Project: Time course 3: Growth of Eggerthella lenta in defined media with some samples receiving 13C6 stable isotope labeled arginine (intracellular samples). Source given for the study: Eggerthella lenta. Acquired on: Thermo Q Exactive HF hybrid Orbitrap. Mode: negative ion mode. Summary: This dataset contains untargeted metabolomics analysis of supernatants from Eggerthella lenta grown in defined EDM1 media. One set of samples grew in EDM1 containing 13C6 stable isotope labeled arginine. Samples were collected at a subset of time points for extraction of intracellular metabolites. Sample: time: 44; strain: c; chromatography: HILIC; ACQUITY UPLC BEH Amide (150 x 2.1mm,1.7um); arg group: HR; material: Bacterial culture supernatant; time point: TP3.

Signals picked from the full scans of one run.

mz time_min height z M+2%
335.8913 7.87 6.1e4 1 -
144.9433 7.87 1.8e4 - -
196.9032 7.87 1.7e4 - -
384.8626 7.87 1.6e4 - -
191.9321 7.87 1.6e4 - -
330.8996 7.87 1.5e4 - -
128.0629 7.87 1.1e4 - -
285.9088 7.89 3.9e4 - -
140.9861 7.89 1.9e4 - -
403.8789 7.89 1.7e4 - -
254.9268 7.89 1.3e4 - -
119.9243 7.89 1.2e4 - -
212.0170 7.91 1.1e4 - -
115.8984 7.92 8.9e4 - -
90.9880 7.92 5.6e4 - -
144.8924 7.92 5.1e4 - -
100.9145 7.92 5.0e4 - -
189.9213 7.92 1.3e4 - -
335.9125 7.92 1.2e4 - -
185.9160 7.92 1.2e4 - -
289.8858 7.92 1.1e4 - -
115.9164 7.93 3.8e4 - -
115.9444 7.94 7.4e4 - -
91.0204 7.94 4.9e4 - -
100.9532 7.94 4.2e4 - -
115.9160 7.94 4.1e4 - -
207.9312 7.94 2.6e4 - -
325.8626 7.94 2.1e4 - -
408.8237 7.94 2.0e4 - -
200.8512 7.94 1.3e4 - -
118.9242 7.96 8.1e4 - -
312.8365 7.96 6.5e4 1 -
195.9059 7.96 5.9e4 - -
119.9076 7.96 4.6e4 - -
328.9040 7.96 3.4e4 - -
239.9032 7.96 3.3e4 - -
256.8465 7.96 3.2e4 - -
132.9002 7.96 2.8e4 - -
144.9301 7.96 2.4e4 - -
275.8799 7.96 2.1e4 - -
164.8976 7.96 1.7e4 - -
353.8964 7.96 1.4e4 - -
232.9447 7.96 1.3e4 - -
136.8917 7.97 1.4e5 - -
130.0510 7.97 1.3e5 - -
192.9289 7.97 7.6e4 - -
135.8948 7.97 5.7e4 - -
200.8590 7.97 4.9e4 - -
144.8901 7.97 3.8e4 - -
260.9163 7.97 3.8e4 - -
185.9113 7.97 2.0e4 - -
209.9192 7.97 1.9e4 - -
244.8489 7.97 1.8e4 - -
388.8423 7.97 1.5e4 - -
332.8697 7.97 1.3e4 - -
199.9694 7.97 1.3e4 - -
89.0052 7.97 1.2e4 - -
163.8975 7.98 1.3e5 - -
115.8969 7.98 7.5e4 - -
165.8945 7.98 4.4e4 - -
88.0041 7.98 2.3e4 - -
148.9188 7.98 1.8e4 - -
201.8593 7.98 1.4e4 - -
372.8085 7.98 1.3e4 - -
116.9515 7.99 3.5e4 - -
386.8417 7.99 2.5e4 - -
182.8967 7.99 1.9e4 - -
284.8415 7.99 1.4e4 - -
115.9235 8.01 1.0e5 - -
100.9358 8.01 4.6e4 - -
90.9871 8.01 3.7e4 - -
194.9244 8.01 3.5e4 - -
240.9112 8.01 1.4e4 - -
177.9032 8.03 1.2e5 - -
207.9187 8.03 4.1e4 - -
294.8311 8.03 3.3e4 - -
174.8872 8.03 1.8e4 - -
121.9046 8.03 1.7e4 - -
136.9099 8.03 1.7e4 - -
159.8869 8.03 1.4e4 - -
338.8596 8.03 1.2e4 - -
223.9087 8.04 1.3e5 - -
201.9062 8.04 7.6e4 1 -
229.9011 8.04 7.3e4 - -
216.8539 8.04 5.6e4 - -
199.8512 8.04 4.1e4 - -
180.8997 8.04 4.0e4 - -
224.9086 8.04 2.5e4 - -
265.8513 8.04 2.5e4 - -
229.8745 8.04 1.7e4 - -
267.8483 8.04 1.5e4 - -
215.8687 8.04 1.3e4 - -
213.8799 8.05 1.3e5 - -
215.8769 8.05 5.1e4 - -
100.9152 8.05 4.7e4 - -
144.8918 8.05 4.2e4 - -
212.9109 8.05 3.0e4 - -
233.9709 8.05 1.9e4 - -
183.9344 8.05 1.9e4 - -
137.8919 8.05 1.8e4 - -
145.9310 8.05 1.6e4 - -
264.8822 8.05 1.5e4 - -
232.9448 8.05 1.4e4 - -
146.9321 8.06 1.8e4 - -
336.8592 8.06 1.4e4 - -
218.8537 8.06 1.2e4 - -
144.8927 8.09 3.6e4 - -
153.8686 8.09 2.7e4 - -
100.9389 8.09 1.6e4 - -
206.9060 8.09 1.5e4 - -
90.9879 8.10 5.5e4 - -
144.9308 8.10 2.1e4 - -
275.9063 8.10 1.7e4 - -
161.9137 8.11 5.6e4 - -
167.8368 8.11 2.4e4 - -
262.9120 8.11 1.6e4 - -
349.8676 8.11 1.6e4 - -
128.0087 8.11 1.2e4 - -
169.8342 8.14 2.3e4 - -
155.8658 8.14 1.7e4 - -
197.8901 8.14 1.4e4 - -
170.8710 8.14 1.2e4 - -
243.8995 8.15 2.4e4 - -
255.8224 8.15 2.2e4 - -
245.8950 8.15 1.4e4 - -
170.8333 8.15 1.4e4 - -
196.8773 8.15 1.2e4 - -
171.8316 8.15 1.2e4 - -
214.8799 8.16 3.1e4 - -
257.8195 8.16 2.6e4 - -
196.8948 8.16 2.5e4 - -
226.9095 8.16 1.5e4 - -
219.8456 8.16 1.4e4 - -
115.8974 8.17 6.1e4 - -
90.9996 8.17 1.9e4 - -
325.8446 8.17 1.2e4 - -
119.0540 8.19 8.3e4 - -
100.9157 8.19 4.0e4 - -
100.9381 8.19 2.0e4 - -
118.9269 8.20 6.4e4 - -
100.9530 8.20 4.4e4 - -
263.9816 8.20 3.6e4 - -
190.8885 8.20 2.9e4 - -
137.0357 8.20 1.9e4 - -
271.0163 8.20 1.7e4 - -
202.0126 8.20 1.5e4 - -
473.0097 8.20 1.3e4 - -
96.9697 8.21 1.4e5 - -
155.9759 8.21 1.4e5 - -
327.0789 8.21 1.4e5 1 -
130.0510 8.21 1.3e5 - -
254.0260 8.21 1.3e5 1 -
114.9341 8.21 1.1e5 - -
302.0214 8.21 1.1e5 - -
173.9863 8.21 9.9e4 - -
186.9340 8.21 9.9e4 - -
176.0096 8.21 9.4e4 - -
257.9690 8.21 9.3e4 1 -
116.0717 8.21 9.3e4 - -
68.9958 8.21 7.8e4 - -
327.0054 8.21 6.9e4 - -
304.9848 8.21 6.9e4 - -
157.9313 8.21 6.2e4 - -
405.0217 8.21 6.2e4 - -
201.9732 8.21 5.9e4 - -
238.0100 8.21 5.6e4 - -
395.0665 8.21 5.5e4 - -
339.0346 8.21 5.3e4 - -
143.9521 8.21 5.0e4 - -
262.9735 8.21 5.0e4 - -
142.9440 8.21 4.9e4 - -
203.9367 8.21 4.5e4 - -
189.9403 8.21 4.4e4 - -
326.9666 8.21 4.1e4 - -
198.9793 8.21 3.8e4 - -
72.0092 8.21 3.7e4 - -
478.0744 8.21 3.6e4 - -
296.9616 8.21 3.4e4 - -
105.0194 8.21 3.3e4 - -
390.8708 8.21 3.3e4 - -
256.9850 8.21 3.2e4 - -
119.0479 8.21 3.2e4 - -
207.9471 8.21 3.2e4 - -
178.0068 8.21 2.8e4 - -
358.0086 8.21 2.7e4 - -
247.9905 8.21 2.6e4 - -
362.8757 8.21 2.6e4 - -
410.0870 8.21 2.5e4 - -
325.9977 8.21 2.5e4 - -
341.0301 8.21 2.4e4 - -
480.0755 8.21 2.3e4 - -
143.9157 8.21 2.3e4 - -
305.9975 8.21 2.3e4 - -
359.0163 8.21 2.2e4 - -
118.9327 8.21 2.1e4 - -
272.9950 8.21 2.1e4 - -
267.9530 8.21 2.0e4 - -
184.8898 8.21 2.0e4 - -
329.0033 8.21 1.9e4 - -
214.0389 8.21 1.8e4 - -
85.9466 8.21 1.7e4 - -
158.9391 8.21 1.7e4 - -
84.9387 8.21 1.7e4 - -
335.0394 8.21 1.7e4 - -
165.0226 8.21 1.7e4 - -
243.9973 8.21 1.6e4 - -
84.0092 8.21 1.6e4 - -
243.9239 8.21 1.6e4 - -
147.0299 8.21 1.6e4 - -
78.9591 8.21 1.5e4 - -
216.0280 8.21 1.5e4 - -
186.8883 8.21 1.5e4 - -
156.9836 8.21 1.5e4 - -
356.0252 8.21 1.4e4 - -
137.0244 8.21 1.4e4 - -
192.8904 8.21 1.3e4 - -
177.9131 8.21 1.3e4 - -
209.9443 8.21 1.2e4 - -
127.9420 8.21 1.2e4 - -
98.9544 8.21 1.2e4 - -
189.8891 8.21 1.1e4 - -
219.9499 8.21 1.1e4 - -
291.0295 8.22 5.7e4 - -
322.0134 8.22 4.1e4 - -
221.9030 8.22 2.3e4 - -
431.0614 8.22 2.3e4 - -
304.0530 8.22 2.1e4 - -
275.0656 8.22 1.9e4 - -
292.0166 8.22 1.8e4 - -
422.0126 8.22 1.6e4 - -
407.0225 8.22 1.5e4 - -
546.0626 8.22 1.3e4 - -
138.9707 8.23 6.1e4 - -
231.8691 8.24 7.6e4 - -
249.9423 8.24 2.9e4 - -
94.9807 8.24 2.9e4 - -
265.9819 8.24 2.0e4 - -
325.9566 8.24 1.9e4 - -
204.9321 8.24 1.8e4 - -
270.9432 8.24 1.8e4 - -
219.9762 8.24 1.6e4 - -
339.0038 8.24 1.3e4 - -
85.0044 8.24 1.2e4 - -
239.8716 8.24 1.2e4 - -
273.8912 8.25 8.0e4 - -
171.9470 8.25 3.9e4 - -
285.9634 8.25 3.4e4 - -
331.9690 8.25 2.7e4 - -
159.9392 8.25 2.5e4 - -
312.9563 8.25 1.7e4 - -
237.8714 8.25 1.6e4 - -
234.8724 8.25 1.6e4 - -
212.1307 8.25 1.5e4 - -
257.8568 8.25 1.3e4 - -
194.0824 8.25 1.2e4 - -
115.9440 8.27 6.1e4 - -
100.9517 8.27 3.7e4 - -
316.9095 8.27 3.7e4 - -
116.9511 8.27 3.2e4 - -
240.8710 8.27 2.5e4 - -
115.9161 8.27 2.4e4 - -
274.8912 8.27 1.7e4 - -
144.9167 8.27 1.7e4 - -
164.0353 8.27 1.4e4 - -
163.8975 8.28 1.0e5 - -
160.9356 8.28 6.8e4 - -
229.9011 8.28 4.2e4 - -
115.9168 8.28 2.7e4 - -
353.9511 8.28 2.1e4 - -
117.0432 8.28 1.4e4 - -
103.0401 8.28 1.3e4 - -
142.9818 8.28 1.3e4 - -
116.0579 8.28 1.2e4 - -
165.8944 8.29 3.5e4 - -
144.8928 8.29 2.2e4 - -
312.8364 8.29 2.1e4 - -
159.0776 8.29 1.9e4 - -
211.8855 8.29 1.2e4 - -
128.0098 8.29 1.1e4 - -
146.9344 8.32 2.3e4 - -
146.9728 8.32 1.2e4 - -
98.9069 8.32 1.2e4 - -
119.9470 8.33 6.9e4 - -
115.9448 8.33 4.0e4 - -
144.9571 8.33 1.9e4 - -
112.9645 8.33 1.7e4 - -
212.0207 8.33 1.4e4 - -
137.8918 8.33 1.4e4 - -
338.8596 8.33 1.1e4 - -
219.9552 8.34 3.3e4 - -
299.9193 8.35 7.5e4 - -
180.9731 8.35 4.7e4 - -
189.9317 8.35 1.5e4 - -
239.9033 8.37 2.1e4 - -
148.9188 8.37 1.6e4 - -
197.9633 8.38 6.2e4 - -
115.8986 8.38 5.1e4 - -
238.8703 8.38 1.6e4 - -
216.8767 8.38 1.2e4 - -
258.9160 8.39 8.5e4 - -
387.1150 8.39 2.7e4 - -
146.9994 8.39 2.7e4 - -
367.9069 8.39 2.3e4 - -
146.9716 8.39 1.7e4 - -
191.9323 8.39 1.3e4 - -
100.9359 8.39 1.3e4 - -
113.0082 8.40 2.0e4 - -
386.8416 8.40 1.7e4 - -
104.9539 8.40 1.7e4 - -
404.1052 8.40 1.2e4 - -
260.9162 8.41 2.6e4 - -
136.9098 8.41 1.6e4 - -
326.9036 8.43 6.6e4 - -
255.8224 8.43 3.9e4 - -
317.0991 8.43 2.6e4 - -
265.8511 8.43 2.3e4 - -
219.8456 8.43 2.2e4 - -
115.9263 8.43 2.1e4 - -
159.8869 8.43 1.9e4 - -
240.9111 8.43 1.8e4 - -
472.8343 8.43 1.7e4 - -
221.8426 8.43 1.3e4 - -
163.9288 8.43 1.2e4 - -
394.8910 8.44 4.3e4 - -
328.9040 8.44 2.5e4 - -
197.8900 8.44 2.0e4 - -
167.8368 8.44 1.8e4 - -
182.8967 8.44 1.7e4 - -
215.8688 8.44 1.6e4 - -
164.9570 8.47 5.7e4 - -
248.9606 8.47 5.5e4 - -
189.8580 8.47 2.2e4 - -
168.8363 8.47 2.0e4 - -
232.9449 8.47 2.0e4 - -
408.8237 8.47 1.9e4 - -
115.9162 8.47 1.9e4 - -
254.9267 8.47 1.5e4 - -
336.8591 8.47 1.3e4 - -
388.8421 8.47 1.3e4 - -
171.8316 8.47 1.1e4 - -
335.8913 8.48 3.9e4 - -
170.8333 8.48 2.6e4 - -
169.8341 8.48 2.2e4 - -
264.8822 8.48 1.9e4 - -
275.9062 8.48 1.9e4 - -
245.8950 8.48 1.3e4 - -
130.0509 8.49 1.2e5 - -
136.8631 8.49 3.2e4 - -
192.9001 8.49 3.2e4 - -
315.8336 8.49 3.0e4 - -
196.8948 8.49 3.0e4 - -
119.9076 8.49 2.9e4 - -
325.8625 8.49 2.1e4 - -
317.8305 8.49 1.9e4 - -
172.8305 8.49 1.6e4 - -
267.8482 8.49 1.6e4 - -
212.1307 8.49 1.6e4 - -
343.8939 8.49 1.6e4 - -
209.9192 8.49 1.5e4 - -
196.8772 8.49 1.3e4 - -
164.8975 8.49 1.3e4 - -
237.8978 8.49 1.2e4 - -
132.8679 8.50 1.0e5 - -
134.8651 8.50 7.0e4 - -
207.9187 8.50 5.0e4 - -
102.9569 8.50 4.6e4 - -
257.8195 8.50 4.0e4 - -
316.9481 8.50 3.2e4 - -
243.8994 8.50 2.8e4 - -
121.9440 8.50 2.6e4 - -
164.0389 8.50 2.3e4 - -
349.8678 8.50 2.0e4 - -
170.8710 8.50 1.6e4 - -
226.9094 8.50 1.6e4 - -
259.8165 8.50 1.6e4 - -
411.8815 8.50 1.3e4 - -
417.8551 8.50 1.2e4 - -
232.8538 8.50 1.1e4 - -
140.9861 8.52 3.3e4 - -
153.8686 8.52 2.4e4 - -
162.8391 8.52 2.0e4 - -
115.9162 8.52 1.9e4 - -
332.8696 8.52 1.6e4 - -
135.0107 8.52 1.6e4 - -
275.8800 8.52 1.6e4 - -
215.8769 8.53 6.2e4 - -
180.8997 8.53 4.5e4 - -
187.8611 8.53 3.5e4 - -
148.9702 8.53 2.6e4 - -
244.9869 8.53 1.9e4 - -
197.8523 8.53 1.5e4 - -
213.0494 8.54 9.2e4 - -
90.9875 8.54 5.2e4 - -
281.0368 8.54 3.1e4 - -
230.0396 8.54 2.8e4 - -
160.8421 8.54 2.1e4 - -
265.0208 8.54 1.4e4 - -
146.9732 8.54 1.3e4 - -
155.8657 8.54 1.3e4 - -
203.0207 8.54 1.2e4 - -
